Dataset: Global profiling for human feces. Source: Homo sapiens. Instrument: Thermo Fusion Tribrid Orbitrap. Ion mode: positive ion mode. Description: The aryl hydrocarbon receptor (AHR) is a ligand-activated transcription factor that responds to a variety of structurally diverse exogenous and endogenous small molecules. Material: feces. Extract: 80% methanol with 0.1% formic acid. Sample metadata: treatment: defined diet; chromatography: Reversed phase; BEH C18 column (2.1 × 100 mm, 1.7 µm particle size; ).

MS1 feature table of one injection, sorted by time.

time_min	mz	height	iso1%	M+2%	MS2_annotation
14.76	90.507	4.1e6	-	-
14.80	90.507	4.3e6	-	-
14.82	100.076	3.3e6	-	-
14.88	100.076	3.0e6	-	-
14.91	90.507	4.4e6	-	-
14.95	90.507	4.3e6	-	-
14.97	100.076	3.3e6	-	-
14.99	90.507	4.4e6	-	-
15.03	100.076	3.4e6	-	-
15.10	90.507	4.4e6	-	-
15.12	100.076	3.3e6	-	-
15.14	90.507	4.4e6	-	-
15.20	100.076	3.3e6	-	-
15.22	100.076	3.3e6	-	-
15.24	90.507	4.1e6	-	-
15.26	100.076	3.3e6	-	-
15.27	90.507	4.3e6	-	-
15.31	90.507	4.1e6	-	-
15.37	90.507	4.2e6	-	-
15.37	100.076	3.3e6	-	-
15.40	90.507	4.3e6	-	-
15.48	90.507	3.9e6	-	-
15.48	100.076	2.9e6	-	-
15.54	90.507	4.2e6	-	-
15.54	100.076	3.1e6	-	-
15.58	90.507	4.3e6	-	-
15.62	100.076	3.3e6	-	-
15.65	90.507	4.2e6	-	-
15.65	100.076	3.3e6	-	-
15.69	90.507	4.2e6	-	-
15.73	100.076	3.3e6	-	-
15.77	90.507	4.3e6	-	-
15.86	100.076	3.3e6	-	-
15.96	100.076	3.3e6	-	-
15.99	90.507	4.3e6	-	-
16.07	100.076	3.2e6	-	-
16.13	90.507	4.2e6	-	-
16.13	100.076	3.2e6	-	-
16.16	100.076	3.3e6	-	-
16.20	90.507	4.2e6	-	-
16.29	90.507	4.0e6	-	-
16.33	90.507	4.2e6	-	-
16.42	90.507	4.2e6	-	-
16.48	90.507	3.7e6	-	-
16.48	100.076	3.2e6	-	-
16.54	100.076	3.3e6	-	-
16.71	90.507	4.1e6	-	-
16.71	100.076	3.3e6	-	-
16.80	90.507	4.4e6	-	-
16.80	100.076	3.2e6	-	-
16.88	100.076	3.3e6	-	-
16.95	90.507	4.2e6	-	-
17.03	100.076	3.4e6	-	-
17.05	90.507	4.3e6	-	-
17.14	90.507	4.1e6	-	-
17.19	90.507	4.0e6	-	-
17.19	100.076	3.0e6	-	-
17.32	90.507	4.1e6	-	-
17.34	100.076	3.3e6	-	-
17.51	90.507	4.0e6	-	-
17.55	100.076	3.3e6	-	-
17.62	90.507	4.1e6	-	-
17.62	100.076	3.0e6	-	-
17.65	90.507	4.0e6	-	-
17.65	100.076	3.3e6	-	-
17.69	90.507	3.8e6	-	-
17.69	100.076	2.9e6	-	-
17.71	90.507	3.8e6	-	-
17.73	90.507	4.2e6	-	-
17.80	90.507	3.9e6	-	-
17.84	100.076	3.2e6	-	-
17.88	90.507	4.3e6	-	-
17.90	100.076	3.3e6	-	-
18.01	90.507	4.0e6	-	-
18.01	100.076	3.2e6	-	-
18.05	90.507	4.1e6	-	-
18.22	100.076	3.2e6	-	-
18.33	90.507	3.9e6	-	-
18.33	100.076	3.0e6	-	-
18.37	90.507	3.9e6	-	-
18.43	100.076	3.2e6	-	-
18.54	90.507	4.1e6	-	-
18.54	100.076	3.1e6	-	-
18.60	100.076	3.2e6	-	-
18.62	90.507	3.9e6	-	-
18.74	90.507	3.8e6	-	-
18.76	100.076	3.2e6	-	-
18.78	90.507	4.1e6	-	-
18.82	100.076	3.1e6	-	-
18.84	90.507	4.6e6	-	-
18.86	90.507	4.7e6	-	-
18.90	90.507	5.8e6	-	-
18.92	100.076	3.1e6	-	-
18.94	81.521	7.3e6	-	-
18.94	91.505	2.9e6	-	-
18.97	91.505	2.9e6	-	-
18.97	84.960	2.5e6	-	-
18.99	81.521	2.7e7	-	-
18.99	90.507	7.5e6	-	-
18.99	90.526	2.7e6	-	-
19.01	125.986	7.4e6	-	-
19.01	100.076	4.5e6	-	-
19.01	79.018	2.6e6	-	-
19.01	118.086	2.3e6	-	-
19.04	81.521	3.3e7	0	2
19.04	90.526	7.9e6	-	-
19.06	79.018	4.5e6	-	-
19.06	118.086	2.2e6	-	-
19.08	81.521	3.4e7	0	2
19.08	125.986	8.4e6	3	1
19.08	84.960	5.5e6	1	-
19.08	100.076	5.2e6	-	-
19.10	81.521	3.1e7	0	3
19.10	91.505	2.5e6	-	-
19.14	100.076	5.2e6	-	-
19.14	90.507	4.5e6	-	-
19.16	90.526	6.1e6	-	-
19.17	81.521	3.0e7	-	-
19.17	84.960	5.2e6	-	-
19.19	100.076	5.7e6	-	-
19.19	89.507	3.1e6	-	-
19.23	125.986	5.2e6	-	-
19.27	89.507	6.4e6	-	-
19.30	100.076	4.9e6	-	-
19.36	89.507	1.2e7	-	-
19.36	113.964	5.8e6	-	-
19.38	100.076	7.1e6	-	-
19.42	113.964	1.0e7	-	-
19.42	81.521	6.4e6	-	-
19.46	89.507	2.1e7	-	-
19.46	100.076	7.4e6	-	-
19.52	89.507	2.2e7	-	-
19.52	100.076	8.4e6	-	-
19.55	127.039	2.6e6	-	-	C6H7O3+
19.61	89.507	2.1e7	0	-
19.61	100.076	1.3e7	-	-
19.63	113.964	1.5e7	-	-
19.63	141.959	4.0e6	-	-
19.65	127.039	3.3e6	-	-	C6H7O3+
19.67	127.039	3.3e6	-	-	C6H7O3+
19.69	141.959	3.8e6	-	-
19.71	89.507	1.8e7	-	-
19.71	100.076	1.2e7	-	-
19.75	127.039	3.9e6	-	-	C6H7O3+
19.76	118.086	2.7e6	-	-
19.80	124.040	2.4e6	-	-	C6H6NO2+
19.84	127.039	5.2e6	-	-	C6H7O3+
19.84	158.961	3.3e6	-	-
19.86	118.086	2.9e6	-	-
19.90	127.039	5.6e6	-	-	C6H7O3+
19.96	100.076	1.6e7	-	-
